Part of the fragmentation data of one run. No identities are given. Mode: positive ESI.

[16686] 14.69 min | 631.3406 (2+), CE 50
  Ion m/z intensity
 132.2168        14
 223.1637        16
 228.4164       100
 228.4682        22
 228.5709        15
 267.3704        17
 562.9291        17
 631.3428        35
 741.3792        15

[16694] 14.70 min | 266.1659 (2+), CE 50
  Ion m/z intensity
  57.4644         4
  60.0557        11
  67.0546         4
  69.0699         9
  70.0289         4
  70.0651        50
  84.0806       100
  86.0965        11
  88.0393         6
 110.0709        18
 112.0870        13
 129.1023        15
 130.0863        10
 147.1121         7
 157.1080        10
 174.1337         4
 208.1586         4
 225.1717         7
 228.4178        53
 242.1977         8
 385.2210         5
 397.2755         4

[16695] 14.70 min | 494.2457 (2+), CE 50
  Ion m/z intensity
 129.1022        56
 145.0610        21
 159.4142        17
 173.0561        34
 175.1193        16
 180.0803        19
 180.3912        13
 228.4174       100
 278.8731        14
 331.2084        30
 372.7042        29
 396.9062        17
 446.2371        32
 744.3879        25
 920.5121        18

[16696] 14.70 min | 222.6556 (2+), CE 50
  Ion m/z intensity
  50.4098         9
  52.6901         9
  60.0556        28
  68.2117         9
  69.9679        10
  70.0650       100
  78.3537        10
  86.0967        22
 112.0877        16
 132.5603        10
 175.1193        19
 183.3289        14
 228.4262        68
 254.8647        12

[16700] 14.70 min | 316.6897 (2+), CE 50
  Ion m/z intensity
  70.0649        19
  72.0810        13
  73.2463         8
  74.0599        17
  84.0806       100
  86.0965        16
 106.0078         9
 129.1024        17
 129.9634         8
 130.0865        15
 213.4539         8
 228.4114        31
 241.1302        20
 381.5738         9
 428.0442         9
 632.3862         8

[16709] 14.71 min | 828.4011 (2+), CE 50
  Ion m/z intensity
 171.0767        65
 228.4031       100
 228.4361        67
 300.1183        28
 311.6800        13
 350.9350        13
 367.1029        14
 388.2192        57
 756.3846        31
 776.7837        14
 826.1748        15
 828.4003        35
 993.5696        16
1240.5980        52
1241.6095        19
1268.5923        23
1515.2711        15

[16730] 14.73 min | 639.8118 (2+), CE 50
  Ion m/z intensity
 143.0809        19
 228.4165        55
 337.7312        21
 363.2330        20
 582.3052        63
 639.8093       100

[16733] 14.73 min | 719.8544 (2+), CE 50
  Ion m/z intensity
 171.0766        20
 206.7653        13
 228.4021        25
 541.2516        19
 634.8001        23
 719.8604       100
 984.4529        19
1279.7067        15
1288.3727        14

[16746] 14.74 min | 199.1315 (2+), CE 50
  Ion m/z intensity
  69.0699        13
  70.0288        14
  72.0807        18
  84.0807       100
  86.0964        46
 110.0716        40
 116.0341        19
 156.0769        16
 228.4068        82
 228.4372        23
 234.1350        12

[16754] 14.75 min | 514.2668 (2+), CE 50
  Ion m/z intensity
 117.9926        13
 130.2571        12
 143.1193        20
 167.3628        14
 183.7528        13
 200.7573        14
 228.4115       100
 514.2710        29
 624.3092        14
 691.5119        13

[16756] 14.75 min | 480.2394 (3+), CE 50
  Ion m/z intensity
 171.0776        24
 176.5491        22
 228.3712        24
 228.4230       100
 228.4442        22
 390.9972        21
 501.2420        84
 549.7695        23
 578.2793        44
 912.7817        26
1308.1006        24

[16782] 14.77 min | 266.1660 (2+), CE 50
  Ion m/z intensity
  58.0098         4
  60.0555         8
  69.0699         8
  70.0650        54
  71.0488         4
  84.0806       100
  85.0649         6
  86.0966         8
 110.0712        23
 112.0870        15
 129.1022        10
 130.0864         9
 147.1130         5
 157.1078         8
 158.8588         4
 174.1349         4
 225.1709         8
 228.4123        48
 231.1248         5
 242.1979         5
 249.1328         7
 385.2217         5

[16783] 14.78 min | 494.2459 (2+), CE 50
  Ion m/z intensity
 112.6287        23
 125.5408        22
 129.1024        81
 143.0805        23
 145.0614        23
 173.0560        38
 228.4084       100
 228.4400        42
 279.1591        23
 309.7716        23
 331.2079        64
 446.2400        38
 450.2062        22
 645.3275        23
 744.3947        29

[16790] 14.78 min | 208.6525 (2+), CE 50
  Ion m/z intensity
  51.7379        18
  70.0652        99
  84.0444        23
  84.0807       100
  86.0967        25
  91.7929        20
  95.4790        19
 112.0874        24
 118.4278        18
 126.3433        19
 127.5190        17
 138.6705        19
 152.5965        16
 170.6019        20
 181.0971        33
 223.1961        22
 228.4019        99
 228.4341        87
 243.7392        20

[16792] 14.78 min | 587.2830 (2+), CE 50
  Ion m/z intensity
 129.1021        60
 170.9314        48
 228.3833       100
 228.3971        78
 228.4366        88
 228.4590        66

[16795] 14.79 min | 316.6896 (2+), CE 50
  Ion m/z intensity
  70.0287         4
  70.0650        25
  74.0599        19
  84.0807       100
  86.0964        17
 112.0872         5
 115.0866         7
 129.1023        17
 130.0860        15
 138.0668         7
 147.1134         5
 164.0718         3
 181.0968         4
 197.1034         6
 199.1084         6
 223.1197         5
 225.1728         3
 228.4182        19
 241.1295        25
 258.1566        11
 486.2691         5
 504.2852         3

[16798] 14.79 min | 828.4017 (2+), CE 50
  Ion m/z intensity
 151.9019        19
 171.0768       100
 187.0500        17
 228.4236        56
 275.1736        21
 300.1181        26
 383.4425        18
 388.2196        80
 390.8027        20
 587.9167        20
 682.3433        18
 756.3661        22
 756.5324        19
1058.6088        22
1240.5880        72
1241.5509        23
1268.5916        41
1307.5745        22
1592.1946        23

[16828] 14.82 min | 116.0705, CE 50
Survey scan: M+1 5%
  Ion m/z intensity
  70.0650       100
 116.0705        22

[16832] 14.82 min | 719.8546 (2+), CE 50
  Ion m/z intensity
 170.0549         5
 171.0767        15
 175.1189         7
 228.4108        47
 244.7234         5
 379.0635         5
 433.7354         5
 541.2555        16
 626.2884        10
 634.8032        22
 635.3004         5
 719.8564       100
 779.3282         6
 984.4406         9

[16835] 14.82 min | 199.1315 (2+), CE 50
  Ion m/z intensity
  69.0696        12
  70.0651         9
  75.3202         9
  79.9917         9
  82.0653         8
  84.0806       100
  86.0963        74
 101.2960         9
 110.0714        51
 132.6208         9
 194.2169         7
 220.3625         9
 228.4009        35
 228.4328        41
 249.1351        12
 278.6944         8
 381.6534         8
 392.2739        10

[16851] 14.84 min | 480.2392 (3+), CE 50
  Ion m/z intensity
 169.1072        32
 171.0767        62
 228.4023        78
 228.4344        72
 252.7536        23
 318.7914        22
 501.2404       100
 549.7626        37
 578.2774        47
 634.7991        29
 635.2820        21
 670.8174        20
 967.4488        22

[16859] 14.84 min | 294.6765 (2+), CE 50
  Ion m/z intensity
  63.7904         8
  67.0539         9
  70.0651        15
  84.0807       100
  86.0966        24
 118.9987         7
 120.0805         8
 120.2453         7
 130.0864        14
 167.3995         8
 197.1031        20
 228.4172        54
 244.3896         7
 285.7960         8

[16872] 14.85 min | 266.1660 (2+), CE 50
  Ion m/z intensity
  58.0655         7
  58.9816         8
  70.0651        38
  84.0806       100
  87.6185         8
 110.0711        41
 113.5521         8
 129.1024        16
 228.4180        51
 231.1252         9
 271.5939        10
 279.1626        10
 290.1434         9
 320.6216         9

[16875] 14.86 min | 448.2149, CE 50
  Ion m/z intensity
  50.5404        26
  70.0652       100
  72.2902        26
  84.0807        32
 228.4032        58
 228.4325        49
 348.3871        27

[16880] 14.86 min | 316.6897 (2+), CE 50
  Ion m/z intensity
  69.0696         5
  70.0650        23
  74.0598        19
  83.6375         5
  84.0807       100
  86.0963        20
 112.0871         9
 115.0868         7
 119.0815         4
 129.1028        14
 130.0858        20
 147.1135         6
 197.1034         5
 223.1196         6
 228.4253        21
 240.1464         5
 241.1306        20
 258.1565        12
 388.7957         4
 486.2703         5
 510.4709         4

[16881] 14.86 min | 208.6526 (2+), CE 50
  Ion m/z intensity
  56.0495         4
  60.0558         9
  67.0541         4
  69.0699         8
  70.0650        43
  84.0446         4
  84.0806       100
  86.0964        19
  95.8084         3
 112.0867         8
 115.0868         4
 116.0713         4
 130.0873         3
 175.1187        14
 180.2150         4
 228.4151         7
 231.5414         3
 242.1952         5
 288.2022        14

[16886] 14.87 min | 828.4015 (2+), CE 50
  Ion m/z intensity
 171.0766        43
 228.4163       100
 234.7198        25
 292.6738        31
 351.1781        26
 388.2199        50
1240.6046        48
1268.5867        37

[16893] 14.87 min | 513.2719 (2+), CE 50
  Ion m/z intensity
 129.1027        89
 138.7898        25
 164.6899        26
 165.8827        27
 173.5875        25
 228.4194       100

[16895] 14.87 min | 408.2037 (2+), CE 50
  Ion m/z intensity
  86.7322        12
  99.6696        11
 129.1029        13
 225.8068        12
 228.4112       100
 318.9637        13
 572.2367        18

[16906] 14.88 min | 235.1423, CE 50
  Ion m/z intensity
  56.0494         5
  84.0807       100
  85.0840        96
 129.1019         3
 130.1058         5
 218.1220         3

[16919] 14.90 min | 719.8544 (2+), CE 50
  Ion m/z intensity
 154.0979         6
 171.0766        23
 173.5516         5
 175.1196        11
 228.4039        24
 228.4352        15
 268.1299         6
 291.4465         5
 292.9814         5
 294.2366         5
 541.2600         7
 546.2729         7
 626.2925         9
 634.8043        26
 635.3118         9
 719.8558       100
 984.4623         8
1251.6536         7

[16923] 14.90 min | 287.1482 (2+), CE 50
  Ion m/z intensity
  70.0649        57
  74.0600        31
  84.0809        17
  90.7910        11
 110.0711       100
 112.0869        10
 120.0811        28
 122.0716        21
 145.2204        11
 185.1037        33
 228.4029        15
 228.4288        25
 426.9194        11

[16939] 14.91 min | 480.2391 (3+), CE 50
  Ion m/z intensity
 171.0765        27
 228.4177       100
 261.5702        13
 320.7777        14
 356.7719        13
 501.2424        35
 543.7275        15
 549.7741        24
 578.2808        49
 578.7773        19
 876.1057        17

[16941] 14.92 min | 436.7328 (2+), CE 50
  Ion m/z intensity
 101.0711        19
 116.0706        21
 126.0656        20
 129.1022        86
 150.1927        17
 228.4183       100
 331.2094        21
 372.6996        25
 390.6895        19
 446.2381        24
 452.1020        17
 631.3567        37

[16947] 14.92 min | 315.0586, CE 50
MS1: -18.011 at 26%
  Ion m/z intensity
  70.0288        66
  70.0653        65
  79.0836        45
  84.0445       100
 220.7778        48

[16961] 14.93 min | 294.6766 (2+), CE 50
  Ion m/z intensity
  84.0807        34
 119.0827         6
 139.4352         8
 164.3563         7
 197.1034         8
 214.1296         8
 228.3945        14
 228.4255       100
 321.0601         8
 332.7693         6
 336.9461         7
 405.7065         8

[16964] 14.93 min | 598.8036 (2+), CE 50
  Ion m/z intensity
 228.4117       100
 520.8568        16
 643.6564        15
 665.7375        15
1101.5507        16

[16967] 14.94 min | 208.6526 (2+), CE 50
  Ion m/z intensity
  60.0556        12
  63.7387         5
  70.0650        48
  84.0446        11
  84.0807       100
  86.0965        16
 157.1082         6
 175.1190        12
 210.7003         5
 228.4160        18
 288.2020        13

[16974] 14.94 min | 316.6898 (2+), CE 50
  Ion m/z intensity
  70.0649        29
  72.0811        22
  84.0809        78
  86.0965        20
  88.2526        17
 120.3058        16
 130.0866        25
 223.9413        19
 228.4167       100
 241.1307        26
 289.1713        17
 361.0527        17

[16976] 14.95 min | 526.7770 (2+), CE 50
  Ion m/z intensity
 110.0713        20
 127.0871        14
 129.1021        15
 175.7724        13
 176.8954        11
 183.3892        11
 212.7192        11
 228.4173       100
 269.0540        13
 482.6833        13
 526.7782        25
 745.4493        14

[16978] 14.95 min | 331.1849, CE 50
  Ion m/z intensity
  70.0652       100
  82.0654        72
  84.0812        83
 128.0705        71

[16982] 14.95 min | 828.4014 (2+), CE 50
  Ion m/z intensity
 171.0771        16
 173.8539        11
 179.0761        12
 228.4179       100
 566.7910        11
 820.3126        13
1103.8734        13

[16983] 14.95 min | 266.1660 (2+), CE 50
  Ion m/z intensity
  70.0653        28
  72.8868        17
  73.1989        16
  84.0807       100
  91.7487        14
 105.1322        14
 110.0716        63
 114.6073        25
 129.1020        20
 182.0105        16
 228.4231        56
 249.1354        29

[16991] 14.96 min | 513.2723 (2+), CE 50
  Ion m/z intensity
 129.1019       100
 224.9298        17
 228.4046        82
 228.4358        30
 244.1657        22
 294.1474        17
 326.5208        17
 800.1697        18

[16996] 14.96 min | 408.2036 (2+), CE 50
  Ion m/z intensity
 228.4175       100
 263.8392        15
 412.0999        15
 439.4950        14
 599.7306        16

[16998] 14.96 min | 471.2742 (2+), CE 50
  Ion m/z intensity
 106.2513         6
 110.0716        22
 110.2333         6
 119.1068         6
 129.1023        11
 173.1285        13
 174.0389         6
 178.6625         6
 189.3334         5
 195.6409         6
 219.4673         5
 228.4097       100
 228.4413        16
 426.5041         6
 555.5900         6

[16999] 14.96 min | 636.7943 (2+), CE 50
  Ion m/z intensity
 171.0767        14
 228.3990        58
 228.4314       100
 519.2816        11

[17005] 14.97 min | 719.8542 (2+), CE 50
  Ion m/z intensity
 171.0765        41
 178.2957        14
 228.4117        46
 235.3210        17
 392.5331        16
 541.2531        16
 634.8016        41
 719.8544       100
 990.7292        18
1010.7633        18

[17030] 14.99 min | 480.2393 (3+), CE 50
  Ion m/z intensity
 228.4255       100
 445.9455        14
 550.5608        17
 609.1078        15
 942.1381        16

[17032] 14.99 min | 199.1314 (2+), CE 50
  Ion m/z intensity
  55.4497        10
  69.0696        11
  74.0962        16
  84.0809        61
  86.0962        82
 108.8170        10
 110.0713        65
 156.0768        30
 228.3949        16
 228.4260       100
 283.1048        13
 328.8566        10

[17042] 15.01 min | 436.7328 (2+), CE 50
  Ion m/z intensity
 101.0709        23
 111.2619        11
 116.0706        10
 129.1021        66
 143.0813        14
 158.0934        13
 175.1189        35
 228.4177       100
 230.8224        12
 288.8409        11
 331.2083        32
 372.7023        19
 429.2081        11
 446.2384        38
 522.3309        11
 631.3566        19
 744.4026        16

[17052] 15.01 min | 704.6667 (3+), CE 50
  Ion m/z intensity
 171.0767        70
 228.4186        94
 422.9658        46
 501.1013        52
 628.4276        58
 683.3369       100
 683.6633        67

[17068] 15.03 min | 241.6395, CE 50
  Ion m/z intensity
  70.0647        34
  82.0650        61
  84.0808       100
  96.0103        27
 129.1021        33
 196.0604        30
 225.1577        46

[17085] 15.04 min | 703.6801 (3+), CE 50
  Ion m/z intensity
 151.8409        14
 157.3173        15
 159.0777        15
 228.4180       100
 343.0657        15
 391.7905        16
 703.6822        25
 954.5011        18

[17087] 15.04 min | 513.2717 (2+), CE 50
  Ion m/z intensity
 110.0708        28
 110.5227        25
 125.8312        25
 129.1022        42
 184.2742        24
 228.4075       100
 228.4623        37
 333.6590        33
 670.0273        27
 797.3419        32
1008.5201        26
1010.5654        33

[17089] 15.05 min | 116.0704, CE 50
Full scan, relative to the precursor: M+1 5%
  Ion m/z intensity
  70.0650       100
 116.0705        22

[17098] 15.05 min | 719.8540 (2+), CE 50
  Ion m/z intensity
 171.8911        14
 228.4106       100
 241.3273        12
 495.6015        12
 623.8533        13
 719.8541        22
 882.1632        13

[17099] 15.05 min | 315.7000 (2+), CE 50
  Ion m/z intensity
  70.0650         8
  72.0807        42
  84.0807       100
  94.3776         7
 228.4176        82
 363.4317         7
 515.4302         9

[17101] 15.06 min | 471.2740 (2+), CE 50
  Ion m/z intensity
 110.0713        46
 129.1015        22
 152.8221        19
 173.1281        21
 228.4276       100

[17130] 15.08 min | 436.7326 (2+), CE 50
  Ion m/z intensity
 129.1022       100
 143.0814        28
 168.1228        23
 175.1197        27
 228.4029        77
 228.4335        35
 331.2097        36
 372.7039        24
 446.2388        35
 587.6254        22

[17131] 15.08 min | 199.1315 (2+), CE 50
  Ion m/z intensity
  56.6873        21
  59.3723        16
  69.0698        22
  74.0963        26
  84.0807        49
  86.0964       100
 110.0711        45
 139.5926        18
 140.0344        16
 156.0768        55
 205.4330        17
 228.4259        80

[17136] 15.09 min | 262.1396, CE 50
  Ion m/z intensity
  60.0555        14
  70.0649        79
  84.0805       100

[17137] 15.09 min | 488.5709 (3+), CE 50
  Ion m/z intensity
 186.5331        19
 205.9377        16
 223.1903        14
 228.4235       100
 381.0919        15
 577.2595        19
 637.3178        17
 659.3267        16
 683.7667        15

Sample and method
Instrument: Thermo Orbitrap Exploris 240
Run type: pooled QC
Sample: material: Bacterial cells
Dataset: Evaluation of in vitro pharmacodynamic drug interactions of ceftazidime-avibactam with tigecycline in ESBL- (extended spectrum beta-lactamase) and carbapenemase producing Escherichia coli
